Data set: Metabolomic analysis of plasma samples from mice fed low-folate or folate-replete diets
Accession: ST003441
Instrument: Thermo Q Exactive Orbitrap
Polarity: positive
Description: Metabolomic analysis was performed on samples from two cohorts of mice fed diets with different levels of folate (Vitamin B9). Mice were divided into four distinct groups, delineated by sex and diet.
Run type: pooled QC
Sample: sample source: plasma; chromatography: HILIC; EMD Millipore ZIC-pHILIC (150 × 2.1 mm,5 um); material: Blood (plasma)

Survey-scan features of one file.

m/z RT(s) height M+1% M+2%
265.164 132 2.0e6 - -
188.074 132 1.8e6 - -
310.201 132 1.7e6 - -
184.170 132 1.3e6 - -
177.112 132 1.3e6 - -
218.102 133 1.2e7 8 -
827.748 133 9.2e6 151 -
414.131 133 7.5e6 26 32
198.149 133 5.7e6 13 -
130.050 133 5.6e6 6 -
833.424 133 4.4e6 151 -
133.086 133 3.2e6 - -
226.144 133 2.4e6 13 -
402.212 133 1.5e6 21 -
412.209 133 1.4e6 - -
216.159 133 1.4e6 - -
835.409 135 1.6e6 21 -
195.123 138 2.1e7 8 -
240.079 140 2.0e7 14 34
195.057 140 1.8e6 12 -
221.111 141 2.0e7 13 5
247.166 141 2.9e6 17 -
246.206 145 8.5e6 13 -
144.982 145 2.6e6 - -
184.133 145 2.0e6 13 -
125.071 146 3.1e6 - -
73.065 146 3.0e6 - -
125.071 152 3.0e6 8 -
194.081 155 5.2e6 12 -
151.097 157 8.1e6 7 -
125.071 161 3.1e6 - -
144.982 165 3.2e6 - -
253.191 165 2.0e6 - -
204.087 168 2.9e6 10 -
202.180 170 1.4e8 12 -
123.055 180 5.7e7 7 -
400.115 181 1.7e6 26 -
124.087 183 4.2e6 - -
154.050 183 2.4e6 9 -
136.039 183 2.1e6 7 -
190.050 185 1.3e6 10 -
239.175 189 4.0e6 15 -
246.170 189 3.5e6 14 -
247.108 189 2.3e6 14 -
171.121 189 1.8e6 - -
153.066 190 1.2e7 7 -
430.126 190 3.4e6 23 30
73.065 190 2.7e6 - -
117.091 190 1.8e6 - -
153.091 190 1.7e6 - -
125.071 191 2.9e6 - -
125.096 191 1.8e6 9 -
124.112 192 3.9e6 9 -
210.110 192 1.9e6 10 -
170.118 193 1.8e7 - -
142.123 193 6.7e6 - -
188.128 193 4.5e6 11 -
148.097 196 6.2e6 7 -
144.982 196 4.3e6 - -
146.980 196 1.8e6 - -
130.086 197 1.3e7 6 -
124.087 199 2.5e6 - -
134.081 200 2.6e6 - -
117.091 202 1.5e6 - -
125.071 205 2.7e6 - -
134.081 209 2.0e7 6 1
106.086 209 6.6e6 5 -
116.071 210 8.0e6 6 -
88.076 210 1.5e6 - -
146.980 210 1.5e6 - -
73.065 211 2.5e6 - -
154.061 214 1.4e6 - -
117.091 216 1.5e6 - -
139.050 218 1.4e6 - -
232.154 222 1.7e7 12 1
121.040 222 2.2e6 6 -
150.113 224 1.2e6 9 -
168.066 229 1.6e6 10 -
150.055 229 1.3e6 9 -
125.071 230 2.5e6 - -
73.065 232 2.2e6 - -
73.065 239 2.2e6 - -
124.087 240 2.9e6 - -
146.980 240 1.8e6 - -
134.060 243 4.9e6 9 -
156.102 245 7.8e6 10 -
174.113 245 2.7e6 10 -
124.087 246 2.6e6 - -
139.075 246 2.4e6 9 -
128.107 247 2.8e6 8 -
117.091 249 1.7e6 - -
197.129 250 1.6e6 - -
114.091 253 1.9e6 - -
124.087 255 2.5e6 - -
73.065 256 2.4e6 - -
124.087 259 3.6e6 - -
139.050 260 7.6e6 6 -
177.095 260 2.3e6 - -
114.055 262 4.2e6 - -
89.060 266 3.0e6 - -
